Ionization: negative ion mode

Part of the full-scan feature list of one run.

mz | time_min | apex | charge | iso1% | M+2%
791.212 | 16.68 | 3.0e0 | - | - | -
262.779 | 16.70 | 2.0e1 | - | - | -
278.991 | 16.70 | 1.0e1 | - | - | -
215.809 | 16.70 | 4.1e0 | - | - | -
212.835 | 16.72 | 1.6e1 | - | - | -
132.923 | 16.72 | 1.1e1 | - | - | -
184.860 | 16.73 | 1.3e1 | - | - | -
125.899 | 16.73 | 1.3e1 | - | - | -
197.856 | 16.73 | 1.1e1 | - | - | -
403.678 | 16.73 | 6.1e0 | - | - | -
180.986 | 16.73 | 4.1e0 | - | - | -
283.778 | 16.75 | 1.5e1 | - | - | -
135.903 | 16.77 | 4.1e0 | - | - | -
150.918 | 16.78 | 9.1e0 | - | - | -
180.871 | 16.78 | 3.5e0 | - | - | -
283.784 | 16.80 | 1.4e1 | - | - | -
134.896 | 16.80 | 1.1e1 | - | - | -
380.684 | 16.80 | 8.1e0 | - | - | -
383.184 | 16.82 | 3.0e1 | - | - | -
167.878 | 16.82 | 1.2e1 | - | - | -
146.894 | 16.82 | 1.2e1 | - | - | -
789.212 | 16.82 | 8.9e0 | - | - | -
161.897 | 16.84 | 1.7e1 | - | - | -
202.857 | 16.84 | 9.1e0 | - | - | -
144.883 | 16.85 | 2.2e1 | - | - | -
160.892 | 16.85 | 1.8e1 | - | - | -
280.768 | 16.85 | 4.1e0 | - | - | -
485.273 | 16.87 | 2.2e1 | - | - | -
926.224 | 16.87 | 2.2e1 | - | - | -
714.173 | 16.87 | 1.0e1 | - | - | -
176.844 | 16.87 | 9.1e0 | - | - | -
501.123 | 16.87 | 9.1e0 | - | - | -
258.978 | 16.87 | 7.4e0 | - | - | -
1001.243 | 16.87 | 3.0e0 | - | - | -
318.983 | 16.89 | 5.1e0 | - | - | -
205.863 | 16.90 | 9.1e0 | - | - | -
265.775 | 16.90 | 7.1e0 | - | - | -
236.816 | 16.90 | 5.1e0 | - | - | -
425.099 | 16.92 | 1.4e1 | - | - | -
713.172 | 16.94 | 2.2e1 | - | - | -
195.853 | 16.94 | 1.3e1 | - | - | -
156.890 | 16.94 | 1.0e1 | - | - | -
300.774 | 16.94 | 9.1e0 | - | - | -
278.987 | 16.94 | 9.1e0 | - | - | -
368.968 | 16.94 | 8.4e0 | - | - | -
201.857 | 16.95 | 2.2e1 | - | - | -
262.780 | 16.95 | 1.8e1 | - | - | -
219.981 | 16.95 | 1.1e1 | - | - | -
637.151 | 16.95 | 1.0e1 | - | - | -
380.698 | 16.95 | 9.1e0 | - | - | -
691.526 | 16.97 | 1.1e1 | - | - | -
220.993 | 16.97 | 3.0e0 | - | - | -
258.811 | 17.02 | 1.3e1 | - | - | -
141.922 | 17.02 | 4.1e0 | - | - | -
162.893 | 17.04 | 1.7e1 | - | - | -
439.378 | 17.04 | 1.2e1 | - | - | -
189.865 | 17.04 | 7.8e0 | - | - | -
159.889 | 17.06 | 1.5e1 | - | - | -
184.864 | 17.07 | 2.1e1 | - | - | -
299.777 | 17.07 | 1.5e1 | - | - | -
116.779 | 17.07 | 5.1e0 | - | - | -
926.217 | 17.09 | 2.1e1 | - | - | -
219.978 | 17.09 | 1.5e1 | - | - | -
240.839 | 17.09 | 8.1e0 | - | - | -
116.187 | 17.09 | 5.1e0 | - | - | -
397.223 | 17.11 | 2.3e1 | - | - | -
714.181 | 17.11 | 1.6e1 | - | - | -
234.819 | 17.11 | 1.2e1 | - | - | -
339.193 | 17.11 | 6.1e0 | - | - | -
295.181 | 17.11 | 6.1e0 | - | - | -
283.779 | 17.12 | 1.8e1 | - | - | -
169.876 | 17.12 | 1.8e1 | - | - | -
100.968 | 17.12 | 7.1e0 | - | - | -
198.865 | 17.14 | 1.5e1 | - | - | -
164.896 | 17.14 | 8.1e0 | - | - | -
368.982 | 17.14 | 7.7e0 | - | - | -
695.532 | 17.14 | 6.1e0 | - | - | -
262.783 | 17.16 | 1.9e1 | - | - | -
135.904 | 17.16 | 1.0e1 | - | - | -
593.153 | 17.18 | 1.7e1 | - | - | -
185.856 | 17.18 | 1.0e1 | - | - | -
195.853 | 17.19 | 1.3e1 | - | - | -
102.933 | 17.19 | 1.1e1 | - | - | -
798.541 | 17.19 | 1.0e1 | - | - | -
653.499 | 17.19 | 6.1e0 | - | - | -
713.166 | 17.21 | 2.7e1 | - | - | -
113.989 | 17.21 | 8.2e0 | - | - | -
198.825 | 17.21 | 7.4e0 | - | - | -
136.894 | 17.21 | 6.9e0 | - | - | -
243.816 | 17.21 | 5.1e0 | - | - | -
645.535 | 17.21 | 5.1e0 | - | - | -
142.884 | 17.24 | 1.9e1 | - | - | -
714.194 | 17.24 | 9.1e0 | - | - | -
265.151 | 17.24 | 8.8e0 | - | - | -
681.522 | 17.24 | 8.1e0 | - | - | -
134.894 | 17.26 | 1.5e1 | - | - | -
378.701 | 17.26 | 1.2e1 | - | - | -
125.902 | 17.26 | 9.1e0 | - | - | -
926.218 | 17.29 | 2.6e1 | - | - | -
169.983 | 17.29 | 1.1e1 | - | - | -
125.931 | 17.31 | 1.5e1 | - | - | -
715.176 | 17.31 | 8.8e0 | - | - | -
258.979 | 17.31 | 6.1e0 | - | - | -
194.843 | 17.31 | 5.4e0 | - | - | -
205.866 | 17.33 | 1.3e1 | - | - | -
160.891 | 17.33 | 1.3e1 | - | - | -
150.921 | 17.33 | 1.3e1 | - | - | -
167.874 | 17.33 | 9.1e0 | - | - | -
152.921 | 17.33 | 7.7e0 | - | - | -
130.988 | 17.33 | 7.1e0 | - | - | -
695.538 | 17.33 | 6.1e0 | - | - | -
219.980 | 17.35 | 1.9e1 | - | - | -
125.898 | 17.35 | 1.2e1 | - | - | -
180.988 | 17.35 | 8.1e0 | - | - | -
517.116 | 17.35 | 8.1e0 | - | - | -
300.775 | 17.35 | 7.0e0 | - | - | -
221.852 | 17.36 | 5.1e0 | - | - | -
325.181 | 17.38 | 1.7e1 | - | - | -
164.884 | 17.38 | 1.0e1 | - | - | -
140.897 | 17.38 | 5.3e0 | - | - | -
326.194 | 17.38 | 5.1e0 | - | - | -
145.926 | 17.38 | 3.0e0 | - | - | -
102.930 | 17.40 | 1.2e1 | - | - | -
195.852 | 17.40 | 1.0e1 | - | - | -
118.931 | 17.40 | 7.1e0 | - | - | -
806.180 | 17.40 | 5.1e0 | - | - | -
178.842 | 17.41 | 1.6e1 | - | - | -
262.778 | 17.41 | 1.6e1 | - | - | -
593.168 | 17.41 | 1.2e1 | - | - | -
161.889 | 17.41 | 1.2e1 | - | - | -
169.983 | 17.41 | 1.1e1 | - | - | -
313.745 | 17.41 | 4.1e0 | - | - | -
144.922 | 17.43 | 1.3e1 | - | - | -
125.927 | 17.43 | 8.4e0 | - | - | -
469.293 | 17.45 | 6.2e0 | - | - | -
144.880 | 17.46 | 2.4e1 | - | - | -
425.096 | 17.46 | 1.3e1 | - | - | -
236.981 | 17.46 | 4.1e0 | - | - | -
517.128 | 17.48 | 9.1e0 | - | - | -
780.952 | 17.48 | 3.0e0 | - | - | -
169.987 | 17.50 | 1.4e1 | - | - | -
185.873 | 17.50 | 7.1e0 | - | - | -
114.999 | 17.50 | 6.1e0 | - | - | -
278.989 | 17.52 | 1.1e1 | - | - | -
186.898 | 17.52 | 1.0e1 | - | - | -
715.179 | 17.52 | 8.8e0 | - | - | -
339.198 | 17.52 | 5.6e0 | - | - | -
667.513 | 17.55 | 1.7e1 | - | - | -
197.851 | 17.55 | 1.4e1 | - | - | -
201.858 | 17.55 | 1.1e1 | - | - | -
219.979 | 17.55 | 1.1e1 | - | - | -
132.917 | 17.55 | 6.1e0 | - | - | -
737.596 | 17.57 | 1.3e1 | - | - | -
205.858 | 17.57 | 9.5e0 | - | - | -
118.925 | 17.57 | 7.6e0 | - | - | -
775.117 | 17.57 | 5.1e0 | - | - | -
128.034 | 17.57 | 4.1e0 | - | - | -
134.894 | 17.58 | 1.6e1 | - | - | -
125.925 | 17.58 | 1.2e1 | - | - | -
637.141 | 17.60 | 1.3e1 | - | - | -
926.224 | 17.62 | 2.7e1 | - | - | -
214.835 | 17.62 | 2.2e1 | - | - | -
311.751 | 17.62 | 8.1e0 | - | - | -
123.901 | 17.63 | 2.2e1 | - | - | -
486.273 | 17.63 | 1.1e1 | - | - | -
169.876 | 17.65 | 2.8e1 | - | - | -
203.865 | 17.65 | 2.6e1 | - | - | -
142.881 | 17.65 | 1.8e1 | - | - | -
249.843 | 17.67 | 2.3e1 | - | - | -
129.973 | 17.69 | 2.3e1 | - | - | -
368.978 | 17.69 | 9.1e0 | - | - | -
180.971 | 17.70 | 2.0e1 | - | - | -
724.873 | 17.70 | 1.9e1 | - | - | -
656.873 | 17.72 | 2.1e1 | - | - | -
132.925 | 17.72 | 1.3e1 | - | - | -
159.895 | 17.74 | 1.6e1 | - | - | -
1028.760 | 17.74 | 1.3e1 | - | - | -
925.213 | 17.75 | 3.0e1 | - | - | -
552.853 | 17.75 | 1.3e1 | - | - | -
130.931 | 17.75 | 1.2e1 | - | - | -
190.888 | 17.84 | 2.5e1 | - | - | -
142.887 | 17.84 | 2.3e1 | - | - | -
136.910 | 17.87 | 1.9e1 | - | - | -
188.886 | 17.89 | 1.6e1 | - | - | -
123.902 | 17.89 | 1.4e1 | - | - | -
137.006 | 17.89 | 1.3e1 | - | - | -
533.711 | 17.91 | 3.0e1 | - | - | -
650.635 | 17.91 | 2.6e1 | - | - | -
534.703 | 17.91 | 2.2e1 | - | - | -
122.969 | 17.92 | 3.1e1 | - | - | -
508.702 | 17.92 | 2.7e1 | - | - | -
607.603 | 17.92 | 2.1e1 | - | - | -
202.910 | 17.92 | 1.8e1 | - | - | -
278.847 | 17.94 | 2.4e1 | - | - | -
610.634 | 17.94 | 2.2e1 | - | - | -
822.477 | 17.94 | 1.7e1 | - | - | -
571.719 | 17.94 | 1.4e1 | - | - | -
615.710 | 17.96 | 3.1e1 | - | - | -
173.872 | 17.96 | 2.8e1 | - | - | -
174.878 | 17.96 | 2.5e1 | - | - | -
